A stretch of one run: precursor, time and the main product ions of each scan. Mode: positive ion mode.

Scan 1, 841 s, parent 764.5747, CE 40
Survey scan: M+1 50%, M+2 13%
60.0816 , 8; 102.1281 , 100

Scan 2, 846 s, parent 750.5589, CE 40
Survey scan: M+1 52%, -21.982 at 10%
88.1125 , 100; 102.1280 , 2

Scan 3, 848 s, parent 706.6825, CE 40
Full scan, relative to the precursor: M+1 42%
59.0613 , 100

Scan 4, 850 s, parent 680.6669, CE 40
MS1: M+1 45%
59.0612 , 100; 88.1126 , 18

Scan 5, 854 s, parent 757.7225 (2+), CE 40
105.2742 , 35; 109.3739 , 31; 121.4687 , 28; 123.2290 , 30; 149.0455 , 43; 184.0733 , 66; 225.0433 , 36; 227.1288 , 37;
281.0504 , 43; 299.0598 , 66; 344.9750 , 39; 484.3661 , 43; 606.6183 , 74; 613.8987 , 31; 670.6129 , 100; 833.2448 , 34;
1206.5469 , 39

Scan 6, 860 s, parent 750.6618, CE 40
60.0816 , 8; 88.1126 , 100

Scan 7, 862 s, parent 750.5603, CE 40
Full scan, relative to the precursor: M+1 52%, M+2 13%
88.1126 , 100

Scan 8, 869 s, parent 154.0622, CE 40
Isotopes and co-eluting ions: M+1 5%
59.0725 , 27; 81.0708 , 26; 83.0496 , 73; 97.0652 , 39; 111.0444 , 100; 112.0515 , 29; 112.0755 , 32; 136.0755 , 41;
149.0904 , 29

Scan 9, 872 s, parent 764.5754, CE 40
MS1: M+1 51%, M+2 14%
60.0816 , 8; 102.1281 , 100

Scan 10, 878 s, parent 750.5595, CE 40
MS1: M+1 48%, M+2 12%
88.1126 , 100

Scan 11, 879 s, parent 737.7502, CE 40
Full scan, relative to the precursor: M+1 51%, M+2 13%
88.1126 , 100; 264.2680 , 7

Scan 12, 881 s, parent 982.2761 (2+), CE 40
149.0445 , 37; 154.5018 , 23; 167.0546 , 26; 217.0427 , 28; 225.0424 , 54; 245.2280 , 29; 267.3286 , 28; 282.2791 , 100;
299.0610 , 86; 333.2410 , 32; 355.0685 , 37; 359.0260 , 35; 378.8814 , 37; 430.0952 , 40; 450.2863 , 29; 603.5351 , 50;
960.9550 , 35

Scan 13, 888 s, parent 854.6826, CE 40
60.0816 , 100

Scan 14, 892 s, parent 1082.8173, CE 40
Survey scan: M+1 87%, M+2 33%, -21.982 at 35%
88.1127 , 100; 119.7270 , 56; 132.4160 , 49; 138.4568 , 48; 146.6008 , 57; 591.3126 , 62; 680.8008 , 71

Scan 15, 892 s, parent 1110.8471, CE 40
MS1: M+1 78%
88.1126 , 100

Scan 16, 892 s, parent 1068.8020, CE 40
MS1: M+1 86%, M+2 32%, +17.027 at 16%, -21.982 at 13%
81.0705 , 54; 102.1283 , 100; 184.0731 , 95; 189.8045 , 49; 275.3438 , 49; 279.1021 , 57; 394.1618 , 52; 587.1800 , 54;
680.2532 , 57

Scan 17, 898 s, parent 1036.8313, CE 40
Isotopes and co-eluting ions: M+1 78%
88.1126 , 100

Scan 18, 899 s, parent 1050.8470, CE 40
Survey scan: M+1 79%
74.0971 , 2; 85.1018 , 18; 102.1281 , 100

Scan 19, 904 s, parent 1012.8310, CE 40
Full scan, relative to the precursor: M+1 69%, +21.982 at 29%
88.1126 , 100

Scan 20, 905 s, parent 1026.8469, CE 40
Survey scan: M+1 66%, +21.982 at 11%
85.1017 , 18; 102.1281 , 100

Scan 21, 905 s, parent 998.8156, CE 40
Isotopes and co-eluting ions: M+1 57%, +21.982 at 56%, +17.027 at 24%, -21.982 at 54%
74.0971 , 100; 88.1125 , 4; 102.1283 , 2

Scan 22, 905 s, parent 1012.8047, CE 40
88.1126 , 100

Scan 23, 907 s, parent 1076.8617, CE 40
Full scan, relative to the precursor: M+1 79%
85.1017 , 19; 102.1281 , 100

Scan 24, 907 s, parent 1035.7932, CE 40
81.0703 , 41; 88.1127 , 100; 95.0859 , 44; 116.9565 , 42; 204.1430 , 39; 281.1429 , 32; 285.7456 , 32; 296.8974 , 34;
536.6536 , 37; 628.5380 , 75; 788.6693 , 41; 899.9673 , 44; 1035.8066 , 99

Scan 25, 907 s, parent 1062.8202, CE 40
88.1126 , 100

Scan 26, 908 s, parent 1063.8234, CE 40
88.1126 , 100; 89.1158 , 8

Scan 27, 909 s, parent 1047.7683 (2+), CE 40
145.0493 , 31; 166.1579 , 5; 202.1069 , 58; 203.1099 , 7; 228.1224 , 7; 283.2624 , 87; 284.1836 , 8; 284.2657 , 13;
285.1804 , 14; 324.2176 , 10; 340.3203 , 100; 341.3231 , 17; 366.3361 , 7; 485.2829 , 5; 595.4304 , 8; 595.9333 , 6;
623.4941 , 8; 737.0249 , 7; 737.5269 , 7; 778.0569 , 5; 778.5597 , 6; 920.1422 , 5; 1047.7710 , 72; 1106.7776 , 6;
1389.9413 , 8; 1390.9526 , 6; 1673.1259 , 7; 1674.1281 , 10

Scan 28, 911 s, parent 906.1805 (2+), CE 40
128.1071 , 5; 145.0494 , 24; 166.1587 , 5; 202.1071 , 53; 228.1223 , 6; 283.2626 , 88; 284.1849 , 8; 284.2660 , 14;
285.1817 , 7; 324.2155 , 7; 340.3203 , 94; 341.3241 , 18; 366.3366 , 6; 453.8410 , 7; 454.3431 , 4; 595.4299 , 13;
595.9333 , 9; 623.4985 , 10; 624.5056 , 4; 636.9697 , 5; 705.5797 , 5; 778.5586 , 6; 823.5996 , 5; 906.1731 , 100;
1106.7782 , 8; 1107.7719 , 6; 1389.9612 , 12; 1390.9691 , 9

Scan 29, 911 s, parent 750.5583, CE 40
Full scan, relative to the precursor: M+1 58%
88.1126 , 100

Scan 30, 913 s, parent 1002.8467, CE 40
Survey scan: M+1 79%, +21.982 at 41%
74.0971 , 3; 85.1017 , 21; 102.1281 , 100

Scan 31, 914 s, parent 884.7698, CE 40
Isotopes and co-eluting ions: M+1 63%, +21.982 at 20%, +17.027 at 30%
81.0705 , 61; 88.1126 , 100; 158.8986 , 41; 171.8332 , 36; 184.0732 , 48; 212.0714 , 41; 349.2522 , 47; 602.6675 , 50;
628.7071 , 37; 717.9641 , 40; 827.6996 , 39

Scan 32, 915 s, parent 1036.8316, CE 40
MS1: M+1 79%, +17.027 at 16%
74.0972 , 91; 79.8991 , 63; 81.9745 , 72; 88.1126 , 100; 91.8742 , 67; 92.0113 , 65; 102.1279 , 69; 169.8854 , 76;
362.3064 , 71; 458.2655 , 72; 855.1031 , 78

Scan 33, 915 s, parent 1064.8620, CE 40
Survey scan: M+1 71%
88.1126 , 100

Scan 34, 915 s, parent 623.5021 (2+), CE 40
91.0547 , 5; 93.0703 , 3; 95.0859 , 9; 99.0444 , 2; 102.0917 , 42; 103.0949 , 3; 105.0702 , 3; 109.1017 , 2;
117.0699 , 1; 119.0854 , 2; 123.1168 , 15; 124.1201 , 2; 128.1070 , 3; 145.0493 , 8; 202.1070 , 13; 203.1104 , 2;
283.2624 , 45; 284.1857 , 2; 284.2656 , 11; 337.2726 , 3; 340.3202 , 46; 341.3235 , 13; 366.3356 , 2; 540.4229 , 1;
623.5025 , 100; 823.5997 , 10; 824.6046 , 9; 825.6020 , 1

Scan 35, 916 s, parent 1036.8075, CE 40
74.0971 , 76; 88.1126 , 100; 102.1282 , 30; 107.9931 , 28; 198.1238 , 33; 335.1534 , 29; 380.2411 , 30; 592.1810 , 40;
717.8510 , 39

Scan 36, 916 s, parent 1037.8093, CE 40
77.0719 , 52; 81.0702 , 54; 88.1126 , 100; 122.9813 , 52; 327.9296 , 65; 453.2366 , 67; 454.3932 , 63; 500.5813 , 69

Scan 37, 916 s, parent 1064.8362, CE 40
88.1126 , 100

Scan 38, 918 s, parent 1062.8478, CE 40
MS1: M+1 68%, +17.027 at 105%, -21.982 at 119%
88.1126 , 100; 93.0708 , 28; 102.1284 , 46; 184.0296 , 28; 186.0584 , 29; 518.2197 , 29

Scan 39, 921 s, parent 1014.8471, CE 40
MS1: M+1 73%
88.1126 , 100

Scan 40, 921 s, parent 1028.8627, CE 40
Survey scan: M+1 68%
85.1017 , 19; 102.1281 , 100

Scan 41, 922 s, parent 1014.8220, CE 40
88.1126 , 100

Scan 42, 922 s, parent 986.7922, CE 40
88.1126 , 100; 151.9920 , 34; 152.8185 , 38; 174.9220 , 41; 180.8436 , 36; 411.8281 , 41; 476.3871 , 47

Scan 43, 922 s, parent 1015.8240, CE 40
88.1126 , 100; 89.1158 , 8

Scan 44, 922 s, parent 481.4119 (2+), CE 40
67.0550 , 4; 71.0862 , 4; 81.0705 , 28; 83.0862 , 2; 84.0814 , 15; 85.1018 , 2; 88.1125 , 3; 93.0706 , 2;
95.0858 , 8; 96.5893 , 3; 102.0917 , 39; 109.1011 , 3; 123.1168 , 23; 128.1068 , 3; 197.0805 , 7; 202.1077 , 2;
272.3590 , 2; 283.2624 , 59; 284.2660 , 5; 340.3203 , 43; 341.3231 , 4; 353.2928 , 2; 366.3340 , 2; 452.3899 , 2;
481.4108 , 100; 540.4254 , 9; 679.5591 , 5; 953.7800 , 2

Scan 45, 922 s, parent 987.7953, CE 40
74.0969 , 37; 88.1126 , 100; 102.0921 , 38; 102.1282 , 39; 202.8127 , 35; 429.7868 , 29; 537.4096 , 31

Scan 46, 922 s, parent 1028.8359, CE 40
85.1017 , 20; 102.1281 , 100; 184.0733 , 2

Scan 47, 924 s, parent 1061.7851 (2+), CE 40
166.1586 , 7; 202.1071 , 54; 203.1114 , 4; 228.1220 , 5; 283.2626 , 41; 284.1850 , 10; 284.2663 , 6; 285.1807 , 12;
311.2936 , 34; 312.2971 , 6; 324.2164 , 9; 340.3203 , 45; 341.3234 , 8; 367.2590 , 3; 368.3515 , 45; 369.3556 , 10;
485.2840 , 5; 623.4966 , 5; 651.5289 , 4; 737.0224 , 5; 737.5264 , 4; 751.0456 , 4; 751.5352 , 4; 1061.7844 , 100;
1389.9509 , 4; 1390.9656 , 3; 1417.9785 , 3; 1702.1915 , 4

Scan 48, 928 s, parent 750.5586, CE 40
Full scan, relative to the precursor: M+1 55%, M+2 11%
88.1126 , 100

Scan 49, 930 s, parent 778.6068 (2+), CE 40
116.1436 , 3; 123.1169 , 12; 128.1071 , 2; 145.0493 , 10; 166.1584 , 1; 202.1070 , 18; 228.1226 , 2; 283.2624 , 19;
284.1846 , 3; 285.1808 , 2; 311.2936 , 18; 312.2966 , 1; 324.2159 , 2; 340.3202 , 21; 341.3240 , 2; 368.3514 , 21;
369.3551 , 2; 394.3672 , 1; 453.8407 , 4; 467.8569 , 4; 623.4982 , 2; 651.5325 , 2; 778.6047 , 100; 823.5988 , 2;
851.6296 , 2; 1106.7773 , 4; 1134.8126 , 4; 1135.8160 , 1

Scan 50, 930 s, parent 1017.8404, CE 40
88.1126 , 100; 89.1159 , 8; 102.1282 , 2

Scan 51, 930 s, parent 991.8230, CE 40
88.1126 , 100; 89.1159 , 9

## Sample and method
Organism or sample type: Mus musculus
Acquired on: Thermo Q Exactive Plus Orbitrap
Study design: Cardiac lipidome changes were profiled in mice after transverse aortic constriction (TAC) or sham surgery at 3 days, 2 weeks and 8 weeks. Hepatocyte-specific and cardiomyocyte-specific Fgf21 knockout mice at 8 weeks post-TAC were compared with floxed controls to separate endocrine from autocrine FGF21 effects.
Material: heart
Method: positive ion mode, reversed phase C18
Time: 3 days post-surgery
Genotype: Fgf21 floxed control (wild type)
Treatment: sham surgery (control)
Data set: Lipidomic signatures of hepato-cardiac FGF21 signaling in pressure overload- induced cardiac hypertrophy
